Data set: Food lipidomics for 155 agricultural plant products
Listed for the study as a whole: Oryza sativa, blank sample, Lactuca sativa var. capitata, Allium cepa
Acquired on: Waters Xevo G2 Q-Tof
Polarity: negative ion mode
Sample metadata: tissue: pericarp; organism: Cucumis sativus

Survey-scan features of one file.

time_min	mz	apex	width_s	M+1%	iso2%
11.21	670.4650	5.0e2	5	-	-
11.21	219.8478	5.6e2	2	-	-
11.22	697.4843	2.6e2	3	-	-
11.22	199.8090	1.9e2	2	-	-
11.22	146.9664	6.4e2	3	-	-
11.23	692.4301	3.1e2	5	-	-
11.23	157.9309	2.1e2	2	-	-
11.24	101.9320	2.1e2	6	-	-
11.24	670.4558	4.6e2	3	-	-
11.26	221.8397	2.2e2	2	-	-
11.26	691.4307	5.5e2	4	-	-
11.26	121.0382	2.6e2	2	-	-
11.26	754.4289	4.7e2	2	-	-
11.26	195.8147	4.1e2	3	-	-
11.26	320.7183	2.8e2	4	-	-
11.27	123.0558	3.7e2	1	-	-
11.27	231.9315	2.2e2	5	-	-
11.27	138.0202	1.9e2	2	-	-
11.28	697.4869	2.6e2	3	-	-
11.29	195.8105	4.1e2	3	-	-
11.29	199.8065	3.3e2	5	-	-
11.29	142.8830	3.1e2	4	-	-
11.30	692.4469	2.0e2	3	-	-
11.30	143.0379	1.9e2	2	-	-
11.30	756.4464	3.5e2	8	-	-
11.31	160.8942	2.1e2	2	-	-
11.31	320.7153	3.6e2	3	-	-
11.31	106.0389	3.1e2	1	-	-
11.31	732.4484	3.0e2	1	-	-
11.31	187.9419	2.0e2	3	-	-
11.31	134.0364	2.0e2	6	-	-
11.32	698.4866	3.4e2	2	-	-
11.32	938.5486	2.1e2	2	-	-
11.33	324.7120	2.3e2	2	-	-
11.33	146.9663	4.6e2	2	-	-
11.33	107.0242	2.7e2	2	-	-
11.34	697.4799	2.2e2	2	-	-
11.34	299.2047	4.7e2	7	-	-
11.34	754.4195	2.8e2	3	-	-
11.35	197.8082	5.7e2	3	-	-
